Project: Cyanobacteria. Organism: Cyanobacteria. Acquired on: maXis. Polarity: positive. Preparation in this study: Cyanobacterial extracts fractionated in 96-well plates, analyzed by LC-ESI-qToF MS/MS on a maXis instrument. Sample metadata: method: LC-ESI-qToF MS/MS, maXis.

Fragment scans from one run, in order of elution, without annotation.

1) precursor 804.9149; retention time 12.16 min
123.1205 11
146.1413 12
158.9890 23
198.1156 9
226.9895 100
294.9869 24
327.2924 10
329.3880 9
362.9899 40
379.9879 11
430.9885 57
431.9841 11
498.9902 47
550.2396 9
566.9883 15
634.9872 12
702.9733 13
770.9787 11

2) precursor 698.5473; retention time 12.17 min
72.0648 12
140.9796 10
158.9889 26
226.9892 100
227.9908 19
229.0060 10
262.2203 10
265.2493 12
294.9905 10
311.3544 12
362.9869 46
430.9899 70
498.9877 14
566.9837 43
631.6297 12
633.5515 12
634.9771 27
667.5405 10

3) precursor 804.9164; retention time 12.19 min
100.9040 11
146.1568 17
159.0081 19
227.0131 100
228.0171 14
244.2239 10
295.0228 22
363.0283 65
401.4116 12
423.0190 13
431.0306 69
431.1728 10
499.0380 47
500.0503 11
567.0457 19
569.0592 11
635.0518 36
636.0562 11

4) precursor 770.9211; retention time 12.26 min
125.0741 6
140.0321 6
158.9619 17
226.9483 100
227.9529 11
294.9364 8
362.9231 55
364.9312 7
430.9103 99
431.9249 8
498.8976 88
499.0929 7
499.9023 10
500.8976 8
566.8878 72
634.8708 40
635.8648 9
702.8600 20

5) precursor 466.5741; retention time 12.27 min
107.1467 56
200.1982 71
226.9470 100
263.1221 53
270.3090 65
296.3302 59
321.8771 62
348.1830 79
380.4482 59
395.0906 54
399.1880 54
401.1788 65
403.0507 56
419.0421 65
427.2265 56
430.9026 57
460.1959 62
464.7888 62

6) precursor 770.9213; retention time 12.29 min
158.9621 21
186.2188 5
226.9505 100
294.9388 10
362.9242 44
364.9260 5
365.0143 5
430.9112 78
431.9159 5
498.9020 83
499.9053 8
500.9081 8
566.8883 44
567.8882 7
634.8727 41
702.8566 13
704.6126 5
768.5947 7

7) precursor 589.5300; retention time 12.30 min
216.9134 38
226.9494 100
235.0936 37
235.1608 39
242.0228 37
252.8709 38
267.2787 40
285.2972 37
296.3213 39
388.8387 38
430.9173 76
456.8523 41
522.4899 46
586.4504 44
587.4056 71
587.4497 43
587.4866 83
587.5424 99

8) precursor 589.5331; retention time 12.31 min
131.0652 65
174.0881 91
185.8974 85
256.2580 68
276.7574 76
286.9286 59
306.8444 67
344.9998 91
376.2473 65
388.8580 94
478.8347 61
491.4472 68
496.7563 100
502.8703 64
524.2539 76
541.3812 77
586.5432 83
587.4920 65

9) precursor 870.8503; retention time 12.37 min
158.9609 21
216.9134 30
226.9169 12
226.9477 100
294.9249 10
362.9269 20
430.9151 24
432.9205 11
479.3730 13
498.9073 19
502.9042 15
566.8881 20
647.5670 11
677.3704 12
728.5400 11
770.8528 16
867.5671 11
867.6497 15

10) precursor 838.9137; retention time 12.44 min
148.8073 6
159.0035 12
227.0070 100
235.1999 6
295.0128 12
301.2841 6
363.0179 16
364.0139 9
431.0321 29
432.0304 9
499.0251 9
567.0322 27
568.0313 11
632.3536 6
635.0370 18
635.0776 7
703.0422 41
771.0505 15

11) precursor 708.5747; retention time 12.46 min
181.1799 9
227.0635 21
383.3305 10
439.4196 22
440.4290 13
495.5120 100
496.5191 39
497.5192 12
539.2689 9
551.5997 57
552.6010 22
553.6154 15
607.6946 52
608.7020 28
643.9166 12
663.7838 98
664.7936 22
665.8019 10

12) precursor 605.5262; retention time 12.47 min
215.1966 35
216.1972 38
221.2609 41
227.0711 100
233.0524 34
299.0714 34
369.3766 35
436.5016 48
440.9761 42
448.1373 39
489.0436 36
501.8325 37
504.7311 36
572.1270 34
572.8605 35
579.7380 54
603.7266 97
603.8364 56
